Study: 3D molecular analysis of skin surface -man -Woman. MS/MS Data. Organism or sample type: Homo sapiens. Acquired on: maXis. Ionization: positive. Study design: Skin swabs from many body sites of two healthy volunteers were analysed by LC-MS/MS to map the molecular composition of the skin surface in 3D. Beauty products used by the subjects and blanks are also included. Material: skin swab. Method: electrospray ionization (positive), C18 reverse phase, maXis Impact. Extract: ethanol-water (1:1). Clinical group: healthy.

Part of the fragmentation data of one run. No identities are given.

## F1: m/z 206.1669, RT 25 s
99.051 95
102.055 61
120.080 72
128.163 72
128.947 47
129.002 21
159.969 96
163.001 58
170.117 75
173.197 42
176.864 49
184.023 100
186.950 53
188.121 88
189.122 47
189.141 79

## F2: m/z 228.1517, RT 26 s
106.045 33
116.072 100
120.079 45
128.953 81
131.056 27
141.956 21
145.924 22
159.041 41
160.906 28
165.048 31
166.082 38
167.094 25
168.071 33
170.965 35
183.063 37
184.977 54
199.008 34
225.970 34

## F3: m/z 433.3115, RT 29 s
211.045 15
224.169 10
228.120 100
229.121 15
230.117 15
269.139 4
284.977 13
339.051 10
362.068 12
388.962 11
394.061 4
396.281 12
412.249 14
422.724 14
431.194 10
431.244 14
431.356 10
431.439 17

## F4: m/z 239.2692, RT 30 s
95.061 27
110.068 78
150.052 98
179.961 80
192.031 82
197.897 91
201.006 82
202.079 93
219.091 100
221.028 53
237.079 80

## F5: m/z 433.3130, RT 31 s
77.006 12
123.878 13
208.900 13
210.110 10
216.150 9
228.118 100
228.992 11
229.118 13
229.142 12
230.135 9
271.061 11
290.975 9
296.048 12
344.089 10
348.088 12
368.006 10
393.253 10
408.451 14

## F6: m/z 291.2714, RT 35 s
130.058 21
132.067 20
135.048 17
136.093 16
149.093 9
160.131 100
161.131 20
176.938 25
229.031 6
235.046 16
244.076 12
273.212 15
273.775 6
276.078 10
276.134 20
289.209 22

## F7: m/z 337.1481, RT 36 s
123.042 82
127.016 76
150.086 100
162.938 31
233.258 69
247.064 78
315.181 78
334.388 12
335.131 73

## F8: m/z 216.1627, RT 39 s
134.085 49
174.998 76
183.103 100
188.133 80
191.153 91
196.249 80
207.143 87

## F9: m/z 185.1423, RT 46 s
110.152 41
118.067 28
125.980 40
128.948 37
139.041 50
141.957 71
143.071 38
145.932 30
146.064 33
163.115 38
163.976 62
167.107 40
169.081 47
170.058 35
175.082 47
179.980 20
183.063 25
183.097 100

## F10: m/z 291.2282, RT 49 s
115.964 26
134.085 38
140.905 61
160.134 100
161.061 36
175.048 34
176.941 23
187.026 32
189.117 41
212.920 58
227.045 51
229.155 48
272.230 37
289.128 6

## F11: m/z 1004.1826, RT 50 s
137.062 28
567.900 32
627.921 12
648.873 21
763.029 29
765.840 20
816.533 27
858.865 3
872.890 14
889.051 33
894.643 8
896.114 7
904.001 24
909.874 7
917.430 17
943.987 100
944.992 18
948.932 27

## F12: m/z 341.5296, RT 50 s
97.072 64
163.077 53
183.102 100
205.098 37
216.810 5
249.950 39
251.103 47
335.218 5

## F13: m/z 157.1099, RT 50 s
94.061 66
139.956 100
140.962 81
142.018 39
152.858 27
155.106 76

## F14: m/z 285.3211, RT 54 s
107.082 72
123.045 57
135.096 78
145.130 54
178.174 85
178.964 80
194.000 31
223.089 89
223.119 68
225.116 100
243.219 89
247.239 72
252.717 31
258.255 89
267.268 87

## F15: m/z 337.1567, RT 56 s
169.006 72
183.120 62
281.161 79
289.054 92
316.908 60
320.104 81
322.033 100
335.179 43
335.226 72

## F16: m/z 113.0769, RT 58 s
96.046 96
106.022 100
111.058 88

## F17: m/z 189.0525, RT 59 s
99.948 83
107.049 65
108.944 74
118.065 55
125.984 16
135.993 59
137.028 78
143.073 90
143.984 29
144.079 79
144.957 79
144.976 43
146.052 65
149.959 100
154.964 85
167.972 79
171.105 50

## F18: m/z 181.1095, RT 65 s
88.070 98
97.972 86
121.967 75
138.038 82
139.118 63
139.965 47
141.955 100
146.155 9
161.061 79
179.103 60

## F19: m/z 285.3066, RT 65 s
85.956 73
111.039 54
111.119 64
125.126 75
134.066 86
135.119 64
143.118 63
183.216 90
191.166 54
213.001 61
225.946 100
226.116 66
229.152 51
245.113 92
248.129 68
265.245 83
271.954 63
283.153 83

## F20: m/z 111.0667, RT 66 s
110.068 49
111.056 100

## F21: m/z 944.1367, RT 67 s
109.864 71
134.962 87
224.089 100
430.827 78
505.166 71
716.532 78
717.833 84
750.366 31
809.870 82
821.715 60
839.928 82
864.624 64
884.102 82

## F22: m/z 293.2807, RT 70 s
103.106 17
140.103 41
151.044 5
160.134 100
161.134 38
163.001 25
188.010 41
200.045 12
202.150 37
208.929 28
227.945 49
232.068 42
236.892 19
250.964 32
253.100 45
273.209 42

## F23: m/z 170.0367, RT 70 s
100.075 38
107.088 48
130.965 100
132.005 50
142.980 36
151.072 50
151.097 47
161.989 53

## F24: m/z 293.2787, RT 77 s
115.012 52
123.038 49
140.103 69
160.133 100
165.055 53
177.012 49
199.005 61
205.024 45
218.941 68
224.984 52
231.968 48
235.046 45
250.968 45
252.037 45
262.768 62
270.135 52
273.216 60
277.121 51

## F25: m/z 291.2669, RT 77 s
97.971 44
140.099 48
142.118 49
158.122 60
160.131 100
161.056 40
179.033 48
185.126 37
198.040 40
233.988 34
245.063 28
249.051 43
249.982 43
251.905 57
272.134 48
273.213 45
288.871 54
289.213 37

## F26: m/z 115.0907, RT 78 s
98.958 70
99.029 82
115.091 100

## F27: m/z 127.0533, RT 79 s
110.978 100
115.027 40
127.055 43

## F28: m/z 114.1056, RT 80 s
113.975 41
114.091 100

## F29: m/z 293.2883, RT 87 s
122.110 46
122.870 66
134.904 58
139.038 58
145.015 61
155.098 49
160.132 100
216.897 41
219.985 45
233.155 44
236.096 44
236.901 66
245.060 46
250.964 45
277.121 43
291.087 47
291.118 68
291.237 53

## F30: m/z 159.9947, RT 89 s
97.967 100
113.963 25
115.985 46
116.103 36
121.967 35
124.961 45
132.040 39
141.093 48
141.960 48
145.015 40
157.994 10
158.012 30
